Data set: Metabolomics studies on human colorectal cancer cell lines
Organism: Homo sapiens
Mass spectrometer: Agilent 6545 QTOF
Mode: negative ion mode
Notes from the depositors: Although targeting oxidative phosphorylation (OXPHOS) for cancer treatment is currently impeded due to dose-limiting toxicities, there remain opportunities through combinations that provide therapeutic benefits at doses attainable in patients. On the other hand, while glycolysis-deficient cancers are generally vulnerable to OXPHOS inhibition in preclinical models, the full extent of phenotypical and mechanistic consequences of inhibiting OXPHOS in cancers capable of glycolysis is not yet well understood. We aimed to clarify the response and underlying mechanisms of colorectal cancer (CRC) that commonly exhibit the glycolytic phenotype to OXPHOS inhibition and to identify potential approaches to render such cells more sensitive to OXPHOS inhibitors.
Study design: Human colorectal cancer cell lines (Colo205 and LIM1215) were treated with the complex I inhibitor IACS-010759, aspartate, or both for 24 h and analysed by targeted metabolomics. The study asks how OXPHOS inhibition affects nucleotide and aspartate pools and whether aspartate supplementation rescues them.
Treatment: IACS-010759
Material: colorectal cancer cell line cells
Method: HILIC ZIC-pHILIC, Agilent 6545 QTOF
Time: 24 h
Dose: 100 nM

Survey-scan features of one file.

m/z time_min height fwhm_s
416.112 6.53 4.4e3 14
250.976 6.53 3.0e3 10
302.928 6.54 2.2e3 18
207.066 6.55 2.0e3 23
436.110 6.58 3.3e3 13
716.551 6.58 2.3e3 21
373.104 6.58 2.1e3 29
247.455 6.62 4.7e3 10
256.236 6.62 2.2e3 43
325.204 6.63 6.2e3 53
329.114 6.64 2.4e3 39
352.097 6.66 8.3e3 14
295.003 6.68 2.4e3 9
372.098 6.69 2.9e3 69
998.015 6.71 2.5e3 63
132.923 6.72 4.3e3 46
373.103 6.73 2.3e3 13
604.849 6.75 2.7e3 68
764.544 6.75 2.1e3 16
255.252 6.76 5.1e3 72
284.267 6.76 3.0e3 61
560.899 6.78 4.9e3 6
115.920 6.78 3.2e3 64
835.533 6.78 2.2e3 27
132.938 6.78 2.1e3 16
118.016 6.79 2.2e3 51
108.020 6.80 3.6e3 37
199.007 6.80 3.1e3 22
247.456 6.81 5.2e3 6
373.083 6.81 3.4e3 26
416.112 6.82 4.9e3 13
766.535 6.82 3.6e3 99
726.544 6.82 2.4e3 19
357.931 6.82 2.1e3 22
283.283 6.84 5.5e3 70
149.994 6.84 2.1e3 31
379.930 6.85 2.1e3 28
251.030 6.86 2.4e3 49
258.940 6.86 2.3e3 26
494.969 6.88 8.2e3 271
764.543 6.88 2.1e3 18
111.013 6.88 2.1e3 39
352.098 6.89 8.2e3 5
135.985 6.90 5.8e3 44
265.148 6.90 3.3e3 71
364.893 6.90 2.5e3 45
293.196 6.91 3.8e3 32
480.970 6.91 2.1e3 80
231.004 6.93 6.0e3 160
326.030 6.93 3.0e3 120
764.556 6.93 2.2e3 11
181.006 6.94 4.8e3 57
132.938 6.94 2.0e3 3
297.152 6.95 6.5e3 66
603.985 6.97 3.0e3 11
325.204 6.98 7.6e3 29
1044.932 6.98 2.1e3 93
380.998 6.98 2.0e3 8
344.978 6.99 8.8e3 547
180.989 6.99 8.7e3 120
330.979 6.99 6.0e3 105
281.002 6.99 4.1e3 37
131.007 7.01 3.4e3 64
96.009 7.01 3.2e3 16
832.603 7.01 2.2e3 80
389.077 7.03 3.3e3 57
394.975 7.04 9.3e3 645
544.966 7.04 8.4e3 78
294.982 7.04 5.4e3 99
394.998 7.04 4.6e3 70
716.551 7.04 2.5e3 8
250.977 7.05 3.2e3 35
693.971 7.05 2.7e3 459
312.192 7.05 2.1e3 9
183.012 7.05 2.1e3 31
194.988 7.06 9.0e3 51
352.098 7.06 8.6e3 7
434.099 7.06 6.8e3 73
339.220 7.06 3.9e3 68
293.196 7.06 3.4e3 12
380.998 7.06 2.3e3 13
416.089 7.07 9.5e3 106
339.199 7.07 7.8e3 69
130.993 7.07 7.6e3 53
344.999 7.07 4.8e3 101
141.924 7.07 3.6e3 80
295.002 7.07 2.8e3 48
416.112 7.08 5.0e3 11
122.968 7.08 4.0e3 13
111.000 7.08 3.7e3 91
594.988 7.08 3.2e3 5
90.010 7.10 8.6e3 99
498.952 7.10 8.6e3 37
311.188 7.10 7.6e3 77
331.001 7.10 2.6e3 12
346.936 7.10 2.2e3 11
164.003 7.10 2.1e3 18
137.988 7.10 2.0e3 6
599.156 7.11 3.2e3 64
469.944 7.11 3.1e3 444
848.597 7.11 2.4e3 76
149.994 7.11 2.3e3 16
380.904 7.11 2.3e3 57
994.936 7.11 2.3e3 164
340.905 7.11 2.2e3 9
743.542 7.11 2.2e3 47
340.203 7.11 2.1e3 37
987.011 7.12 6.9e3 51
112.985 7.12 6.1e3 16
302.928 7.12 3.5e3 27
326.187 7.12 3.3e3 71
112.999 7.12 3.2e3 11
94.005 7.12 3.1e3 45
262.988 7.12 2.2e3 103
198.970 7.13 5.0e3 11
163.988 7.13 4.8e3 24
144.992 7.13 3.5e3 19
242.961 7.13 3.2e3 23
780.572 7.13 2.5e3 82
338.929 7.13 2.5e3 6
122.981 7.13 2.0e3 6
195.005 7.14 4.9e3 46
165.000 7.14 3.7e3 25
373.083 7.14 3.5e3 126
258.940 7.14 3.4e3 18
197.958 7.14 3.0e3 11
822.577 7.14 2.6e3 78
138.941 7.14 2.4e3 11
116.934 7.14 2.3e3 5
606.849 7.14 2.3e3 68
164.984 7.15 8.4e3 27
196.028 7.15 7.3e3 7
114.936 7.15 3.6e3 9
220.936 7.15 3.3e3 20
478.292 7.15 2.8e3 7
138.987 7.15 2.2e3 10
373.104 7.15 2.1e3 8
544.992 7.16 3.7e3 9
196.045 7.16 3.7e3 7
452.277 7.16 2.3e3 4
1007.001 7.16 2.1e3 308
244.985 7.17 9.0e3 76
375.031 7.17 8.0e3 5
239.157 7.17 5.2e3 28
394.998 7.17 5.1e3 24
388.990 7.17 4.5e3 11
260.128 7.17 3.8e3 8
138.019 7.17 3.7e3 8
938.004 7.17 3.5e3 741
828.990 7.17 3.2e3 719
154.087 7.17 3.0e3 26
379.931 7.17 2.0e3 63
143.021 7.19 9.6e3 3
115.076 7.19 9.6e3 3
202.108 7.19 7.7e3 4
173.081 7.19 7.1e3 3
227.147 7.19 6.8e3 4
66.010 7.19 6.8e3 45
729.087 7.19 6.3e3 3
228.160 7.19 6.0e3 4
171.081 7.19 5.4e3 4
185.081 7.19 4.9e3 4
115.040 7.19 4.9e3 3
83.062 7.19 4.7e3 3
245.004 7.19 4.5e3 64
241.162 7.19 4.3e3 4
115.090 7.19 4.1e3 4
300.119 7.19 3.6e3 5
202.126 7.19 3.5e3 3
147.043 7.19 3.5e3 5
152.986 7.19 3.1e3 3
66.020 7.19 3.0e3 48
300.144 7.19 3.0e3 4
115.053 7.19 2.8e3 3
99.045 7.19 2.7e3 11
223.108 7.19 2.6e3 3
397.196 7.19 2.6e3 3
187.061 7.20 9.9e3 4
220.064 7.20 9.5e3 3
127.053 7.20 9.4e3 3
214.162 7.20 9.2e3 3
121.041 7.20 9.2e3 3
303.165 7.20 9.1e3 3
83.050 7.20 8.8e3 3
1030.352 7.20 8.6e3 4
157.050 7.20 8.5e3 4
289.151 7.20 7.7e3 4
185.045 7.20 7.0e3 3
157.012 7.20 6.8e3 3
333.155 7.20 6.5e3 3
231.087 7.20 6.4e3 4
143.035 7.20 6.3e3 3
217.107 7.20 6.2e3 4
201.077 7.20 6.0e3 4
305.124 7.20 5.9e3 3
213.076 7.20 5.8e3 4
156.005 7.20 5.6e3 4
141.056 7.20 5.6e3 3
125.005 7.20 5.5e3 3
217.071 7.20 5.4e3 5
